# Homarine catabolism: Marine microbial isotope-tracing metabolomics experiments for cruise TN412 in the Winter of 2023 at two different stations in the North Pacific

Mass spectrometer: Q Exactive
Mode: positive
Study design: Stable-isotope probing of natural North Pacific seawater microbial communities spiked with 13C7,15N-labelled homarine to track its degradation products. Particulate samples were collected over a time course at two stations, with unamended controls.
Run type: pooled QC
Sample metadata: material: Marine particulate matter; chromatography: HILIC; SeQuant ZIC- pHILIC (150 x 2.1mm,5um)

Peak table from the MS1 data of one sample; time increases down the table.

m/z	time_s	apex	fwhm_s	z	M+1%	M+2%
182.068	577	3.1e4	7	-	-	-
111.081	577	2.8e4	33	-	-	-
170.118	578	8.1e4	12	-	-	-
310.890	578	8.1e4	19	-	-	-
81.045	578	7.6e4	8	-	-	-
315.846	578	3.3e4	23	-	-	-
108.091	578	3.3e4	16	-	-	-
199.181	578	3.0e4	92	-	-	-
60.058	578	2.7e4	5	-	-	-
116.985	579	1.1e5	20	-	-	-
601.748	579	3.8e4	18	-	-	-
308.892	579	3.8e4	14	-	-	-
222.113	579	3.4e4	60	-	-	-
114.987	580	1.2e5	20	-	-	-
312.888	580	8.7e4	16	-	-	-
506.794	581	9.3e4	16	-	-	-
442.192	581	4.8e4	13	-	-	-
409.841	581	4.2e4	16	-	-	-
117.068	581	3.5e4	5	-	-	-
414.162	581	3.4e4	10	-	-	-
407.843	581	2.4e4	9	-	-	-
141.001	582	2.2e5	107	-	-	-
81.045	582	7.4e4	5	-	-	-
127.051	582	4.2e4	15	-	-	-
75.076	582	3.5e4	9	-	-	-
114.055	582	3.4e4	24	-	-	-
108.081	582	2.4e4	9	-	-	-
605.745	583	1.1e5	18	-	-	-
607.742	583	7.8e4	19	-	-	-
511.749	583	4.7e4	22	-	-	-
121.081	583	4.5e4	12	-	-	-
317.843	583	2.8e4	22	-	-	-
411.109	583	2.8e4	9	-	-	-
160.023	583	2.4e4	39	-	-	-
122.085	584	2.4e5	11	-	-	-
152.071	584	2.2e5	24	-	-	-
158.118	584	1.6e5	11	-	-	-
366.052	584	1.4e5	11	-	-	-
207.069	584	8.5e4	10	-	-	-
603.747	584	8.4e4	16	-	-	-
184.956	584	5.9e4	32	-	-	-
117.068	584	5.5e4	5	-	-	-
265.177	584	3.3e4	45	-	-	-
121.088	584	3.2e4	9	-	-	-
298.806	584	2.4e4	25	-	-	-
194.118	585	1.4e5	213	-	-	-
508.792	585	8.3e4	17	-	-	-
93.045	585	5.9e4	10	-	-	-
192.123	585	5.2e4	14	-	-	-
97.017	585	3.4e4	17	-	-	-
329.280	585	3.0e4	24	-	-	-
414.197	585	2.8e4	9	-	-	-
436.144	585	2.6e4	9	-	-	-
125.096	585	2.4e4	13	-	-	-
121.040	586	1.3e5	8	-	-	-
95.061	586	1.2e5	41	-	-	-
91.030	586	6.5e4	29	-	-	-
397.757	586	6.1e4	23	-	-	-
504.796	586	4.7e4	20	-	-	-
115.095	586	3.8e4	74	-	-	-
81.045	587	7.5e4	4	-	-	-
510.790	587	5.3e4	16	-	-	-
609.740	587	3.3e4	14	-	-	-
228.123	587	2.5e4	18	-	-	-
245.150	587	2.4e4	43	-	-	-
314.886	588	3.2e4	14	-	-	-
60.058	588	2.4e4	13	-	-	-
284.099	589	7.8e4	12	-	-	-
112.421	589	3.2e4	8	-	-	-
608.702	589	2.9e4	19	-	-	-
492.324	589	2.8e4	18	-	-	-
402.713	589	2.6e4	12	-	-	-
225.079	590	6.1e4	12	-	-	-
399.755	590	4.5e4	22	-	-	-
513.747	590	4.1e4	22	-	-	-
298.150	590	2.9e4	7	-	-	-
300.804	590	2.7e4	20	-	-	-
149.060	590	2.5e4	19	-	-	-
75.056	591	1.5e5	125	-	-	-
248.991	591	4.2e4	30	-	-	-
246.993	591	3.4e4	30	-	-	-
166.098	591	3.0e4	30	-	-	-
105.045	591	2.9e4	15	-	-	-
199.038	591	2.5e4	10	-	-	-
309.872	592	2.5e4	7	-	-	-
202.967	592	2.5e4	21	-	-	-
121.032	593	4.7e4	6	-	-	-
234.134	593	3.8e4	18	-	-	-
412.942	593	3.4e4	19	-	-	-
283.907	593	3.0e4	27	-	-	-
404.711	593	2.4e4	7	-	-	-
198.089	593	6.3e4	12	-	-	-
244.118	593	6.3e4	79	-	-	-
226.108	593	5.7e4	73	-	-	-
340.349	593	3.8e4	31	-	-	-
167.107	593	3.5e4	29	-	-	-
353.936	594	9.5e4	27	-	-	-
142.869	594	7.0e4	14	-	-	-
225.983	594	6.9e4	45	-	-	-
186.113	594	5.5e4	13	-	-	-
